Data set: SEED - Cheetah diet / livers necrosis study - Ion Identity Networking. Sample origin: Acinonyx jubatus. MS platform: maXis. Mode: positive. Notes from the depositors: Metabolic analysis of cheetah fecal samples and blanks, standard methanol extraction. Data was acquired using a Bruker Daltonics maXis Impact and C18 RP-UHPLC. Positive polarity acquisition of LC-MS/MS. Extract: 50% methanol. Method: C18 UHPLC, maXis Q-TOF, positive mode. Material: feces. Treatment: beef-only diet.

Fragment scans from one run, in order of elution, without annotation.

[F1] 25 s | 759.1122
|mass|Relative intensity|
|---:|---:|
|624.0371|4|
|623.0320|20|
|622.0283|100|
|138.0920|13|
|121.0644|35|

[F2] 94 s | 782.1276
|mass|Relative intensity|
|---:|---:|
|622.0313|16|
|161.1079|24|
|145.0835|11|
|144.0802|100|

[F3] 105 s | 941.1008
|mass|Relative intensity|
|---:|---:|
|645.0185|7|
|644.0134|33|
|322.0709|8|
|321.0821|14|
|320.0782|100|

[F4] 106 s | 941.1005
|mass|Relative intensity|
|---:|---:|
|645.0182|5|
|644.0103|39|
|322.0739|7|
|321.0802|13|
|320.0786|100|

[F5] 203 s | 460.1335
|mass|Relative intensity|
|---:|---:|
|298.0924|11|
|181.0258|4|
|163.0446|8|
|145.0324|17|
|137.0647|6|
|136.0619|100|
|120.0790|9|

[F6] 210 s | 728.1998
|mass|Relative intensity|
|---:|---:|
|728.1996|100|
|710.1895|4|
|519.1302|3|
|505.1096|3|
|495.1354|4|
|477.1151|3|
|459.1122|2|
|447.0960|2|
|380.0786|8|
|301.1057|3|
|283.0929|4|
|271.0993|7|
|249.0405|5|
|246.0796|4|
|231.0293|10|
|223.0247|6|
|206.0858|13|
|204.0683|10|
|195.0290|6|
|193.0126|3|
|192.0697|5|
|180.0773|5|
|179.0703|6|
|177.0540|4|
|176.0749|7|
|174.0573|3|
|165.0193|3|
|163.0763|12|
|162.0662|4|
|158.0627|2|
|133.0329|6|
|131.0498|6|
|130.0661|4|
|130.0507|3|
|124.0512|3|
|123.0450|3|

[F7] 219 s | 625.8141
|mass|Relative intensity|
|---:|---:|
|624.0338|20|
|623.0323|100|
|622.0297|46|
|541.0102|9|
|540.0085|10|
|477.9918|5|
|120.0817|5|

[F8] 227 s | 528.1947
|mass|Relative intensity|
|---:|---:|
|507.1807|10|
|506.1855|23|
|505.1789|100|
|503.1605|12|
|488.1738|10|
|487.1658|56|
|485.1482|17|
|469.1568|8|
|445.1630|5|
|203.0692|5|
|196.9433|13|
|185.1662|5|
|86.0967|7|
|70.0662|5|

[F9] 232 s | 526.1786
|mass|Relative intensity|
|---:|---:|
|521.1729|6|
|505.1604|7|
|504.1652|20|
|503.1629|100|
|487.1564|5|
|486.1560|12|
|485.1518|52|
|423.2047|5|
|405.1966|8|
|387.1853|10|
|369.1723|6|

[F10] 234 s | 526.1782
|mass|Relative intensity|
|---:|---:|
|521.1630|5|
|505.1632|8|
|504.1640|33|
|503.1634|100|
|487.1457|6|
|486.1552|13|
|485.1515|56|
|467.1355|5|
|423.2034|12|
|405.1952|8|
|387.1844|14|
|369.1659|8|
|136.0735|6|

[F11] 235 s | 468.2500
|mass|Relative intensity|
|---:|---:|
|468.2501|7|
|345.1773|19|
|344.1742|100|
|343.1659|14|
|285.1623|19|
|271.1428|6|
|241.1295|5|
|180.1030|5|
|170.0934|5|

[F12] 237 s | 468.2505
|mass|Relative intensity|
|---:|---:|
|468.2516|9|
|345.1770|24|
|344.1740|100|
|343.1658|19|
|286.1647|5|
|285.1617|20|
|271.1463|4|

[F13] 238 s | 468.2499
|mass|Relative intensity|
|---:|---:|
|468.2491|10|
|345.1740|19|
|344.1739|100|
|343.1665|13|
|285.1610|27|
|271.1448|7|

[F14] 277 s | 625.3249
|mass|Relative intensity|
|---:|---:|
|623.0324|30|
|622.0286|100|
|540.0062|12|
|477.9888|5|

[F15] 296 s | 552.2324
|mass|Relative intensity|
|---:|---:|
|529.2179|7|
|528.2274|4|
|527.1993|8|
|513.1998|7|
|512.2059|22|
|511.2034|65|
|510.1904|4|
|509.1863|10|
|495.1981|11|
|494.1944|34|
|493.1932|88|
|491.1779|6|
|433.2520|7|
|432.2493|12|
|431.2473|38|
|429.2331|10|
|414.2405|28|
|413.2379|100|
|411.2241|19|
|396.2296|22|
|395.2272|85|
|393.2101|10|
|243.2114|5|
|215.1808|7|
|163.1468|5|
|161.1325|5|
|147.1174|6|

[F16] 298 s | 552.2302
|mass|Relative intensity|
|---:|---:|
|549.3316|8|
|545.2164|7|
|528.2123|5|
|527.1991|23|
|512.2081|13|
|511.1989|51|
|510.1963|14|
|509.1867|47|
|495.1970|6|
|494.1956|21|
|493.1931|59|
|491.1790|37|
|447.2382|7|
|432.2612|7|
|431.2505|40|
|430.2349|14|
|429.2303|29|
|427.2166|6|
|414.2375|22|
|413.2368|59|
|412.2240|23|
|411.2236|100|
|410.2047|6|
|396.2259|19|
|395.2265|83|
|394.2119|14|
|393.2119|58|
|363.0834|6|
|355.2630|5|
|147.1195|5|
|126.0558|6|
|121.0999|5|
|105.0717|6|

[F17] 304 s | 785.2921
|mass|Relative intensity|
|---:|---:|
|783.2776|4|
|662.2124|8|
|661.2104|41|
|660.2080|100|
|331.0996|4|
|330.1016|11|
|166.0853|8|

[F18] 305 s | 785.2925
|mass|Relative intensity|
|---:|---:|
|662.2126|10|
|661.2109|39|
|660.2083|100|
|330.0966|13|
|328.0775|4|
|166.0871|6|

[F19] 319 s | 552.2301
|mass|Relative intensity|
|---:|---:|
|547.2260|13|
|531.2134|6|
|530.2203|19|
|529.2134|65|
|513.2036|11|
|512.2081|29|
|511.2031|100|
|495.1992|11|
|494.1961|25|
|493.1914|81|
|449.2583|9|
|432.2514|12|
|431.2490|31|
|414.2409|24|
|413.2364|92|
|396.2310|18|
|395.2257|64|
|357.2775|9|

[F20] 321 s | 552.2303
|mass|Relative intensity|
|---:|---:|
|548.2228|9|
|547.2239|22|
|531.2128|8|
|530.2151|25|
|529.2131|92|
|513.2061|11|
|512.2065|26|
|511.2028|100|
|495.1973|5|
|494.1966|23|
|493.1933|83|
|449.2607|7|
|432.2512|10|
|431.2471|41|
|415.2396|6|
|414.2399|31|
|413.2370|97|
|396.2309|19|
|395.2268|71|
|357.2793|6|
|215.1802|4|
|147.1161|4|
|107.0845|5|

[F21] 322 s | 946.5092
|mass|Relative intensity|
|---:|---:|
|423.3632|8|
|375.2877|8|
|358.2822|31|
|357.2802|100|
|339.2686|12|

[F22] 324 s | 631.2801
|mass|Relative intensity|
|---:|---:|
|631.2787|100|
|587.2958|3|
|524.2054|6|
|509.2207|9|
|508.2111|31|
|507.2026|10|
|506.1979|21|
|452.1893|15|
|401.1385|13|
|400.1283|5|
|383.1355|5|
|377.1369|9|
|366.1422|22|
|365.1391|74|
|359.1292|9|
|351.1223|3|
|348.1318|20|
|347.1276|81|
|341.1203|11|
|330.1213|12|
|329.1172|59|
|304.1754|4|
|303.1723|5|
|254.0667|5|
|180.1025|19|

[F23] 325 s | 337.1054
|mass|Relative intensity|
|---:|---:|
|329.1173|22|
|258.0619|4|
|241.0580|5|
|240.0546|22|
|222.0428|23|
|206.0487|7|
|204.0331|20|
|181.1054|15|
|180.1021|100|
|166.0846|5|
|160.0432|5|
|138.0923|5|
|124.0766|14|

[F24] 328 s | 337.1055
|mass|Relative intensity|
|---:|---:|
|329.1154|20|
|258.0650|5|
|240.0556|21|
|222.0437|23|
|204.0334|21|
|181.1061|12|
|180.1018|100|
|166.0856|5|
|138.0923|4|
|124.0753|13|

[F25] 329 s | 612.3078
|mass|Relative intensity|
|---:|---:|
|491.2321|5|
|490.2339|9|
|326.1558|8|
|325.1526|40|
|314.1550|14|
|313.1534|100|
|303.1711|6|
|281.1611|5|
|202.0840|54|
|180.1042|9|
|146.0602|4|

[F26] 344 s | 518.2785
|mass|Relative intensity|
|---:|---:|
|496.2648|7|
|495.2573|10|
|477.2567|6|
|468.2756|13|
|467.2694|68|
|465.2526|13|
|451.2661|4|
|450.2621|22|
|449.2577|75|
|448.2557|4|
|447.2409|10|
|433.2495|8|
|432.2514|29|
|431.2477|100|
|430.2297|4|
|429.2292|8|
|414.2418|15|
|413.2367|57|
|396.2263|9|
|395.2274|21|

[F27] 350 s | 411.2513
|mass|Relative intensity|
|---:|---:|
|411.2534|100|
|107.0846|3|

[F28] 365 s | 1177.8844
|mass|Relative intensity|
|---:|---:|
|786.5956|9|
|785.5918|15|
|376.2929|5|
|375.2896|19|
|358.2828|26|
|357.2794|100|
|339.2690|6|

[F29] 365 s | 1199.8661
|mass|Relative intensity|
|---:|---:|
|808.5779|10|
|807.5740|19|
|433.2928|14|
|417.2895|4|
|416.2858|26|
|415.2825|100|

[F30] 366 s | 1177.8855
|mass|Relative intensity|
|---:|---:|
|786.5953|5|
|785.5927|9|
|376.2946|5|
|375.2903|15|
|358.2828|26|
|357.2795|100|
|339.2695|7|

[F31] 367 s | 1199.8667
|mass|Relative intensity|
|---:|---:|
|808.5746|5|
|807.5742|13|
|434.2953|5|
|433.2927|16|
|417.2865|4|
|416.2866|29|
|415.2832|100|
|414.2716|19|
|413.2668|57|

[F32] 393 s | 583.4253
|mass|Relative intensity|
|---:|---:|
|583.4271|16|
|348.2170|13|
|347.2119|62|
|330.2046|18|
|329.1997|100|
|313.1968|6|
|312.1927|12|
|311.1892|74|
|294.1816|9|
|293.1785|20|

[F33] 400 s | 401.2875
|mass|Relative intensity|
|---:|---:|
|401.2878|100|
|381.3217|6|
|312.2949|5|
|311.2995|13|
|161.1341|8|
|159.1159|5|
|135.1161|6|

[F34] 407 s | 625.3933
|mass|Relative intensity|
|---:|---:|
|625.3934|9|
|623.0309|27|
|622.0289|100|
|558.0163|4|
|540.0062|12|
|477.9887|5|

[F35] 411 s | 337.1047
|mass|Relative intensity|
|---:|---:|
|320.1994|35|
|319.1944|100|
|301.1545|9|
|263.2384|9|
|261.0998|36|
|243.0886|19|
|165.0047|8|

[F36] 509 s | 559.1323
|mass|Relative intensity|
|---:|---:|
|559.1301|100|
|357.0623|8|
|356.0724|3|
|355.0719|4|
|301.0552|7|
|300.0627|4|
|286.9993|3|
|283.2628|3|
|283.0506|4|
|281.0495|3|
|266.9974|4|
|226.0449|3|
|225.0591|5|
|223.0638|4|
|184.8899|3|

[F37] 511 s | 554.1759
|mass|Relative intensity|
|---:|---:|
|552.6360|21|
|551.6343|100|
|550.6301|38|
|357.0711|6|
|356.0724|11|
|355.0711|43|
|312.2971|6|
|311.2939|32|
|300.0651|7|
|299.0630|18|
|287.0162|6|
|285.0056|21|
|282.0490|5|
|281.0533|10|
|266.9989|7|
|226.0419|10|
|225.0423|19|
|224.0671|7|
|223.0642|31|
|199.1322|25|
|73.0484|8|

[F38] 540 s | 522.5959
|mass|Relative intensity|
|---:|---:|
|522.5979|100|
|184.8920|5|

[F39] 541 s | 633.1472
|mass|Relative intensity|
|---:|---:|
|633.1497|100|
|373.0989|5|
|372.0972|5|
|359.0706|3|
|357.0699|23|
|356.0797|4|
|355.0643|7|
|343.0142|3|
|311.2945|3|
|303.0592|3|
|301.0631|5|
|300.0564|3|
|299.0681|5|
|287.0065|5|
|286.0194|4|
|285.0086|6|
|283.2648|4|
|283.0489|3|
|226.0387|3|
|223.0701|3|

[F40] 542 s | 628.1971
|mass|Relative intensity|
|---:|---:|
|625.0400|5|
|491.0373|5|
|430.0944|4|
|429.0886|7|
|373.0979|5|
|372.1024|14|
|371.1031|24|
|361.0304|5|
|360.0258|10|
|359.0284|27|
|357.0675|13|
|356.0705|38|
|355.0712|100|
|341.0266|13|
|324.9871|5|
|303.0179|5|
|301.0625|6|
|300.0573|7|
|299.0630|35|
|297.0806|10|
|287.0077|10|
|286.0137|9|
|285.0106|43|
|283.0513|5|
|282.0481|4|
|281.0538|17|
|267.9965|7|
|266.9981|12|
|226.0455|7|
|225.0458|21|
|224.0663|14|
|223.0632|44|
|207.0351|7|
|167.0560|6|
|149.0413|8|
|73.0467|5|
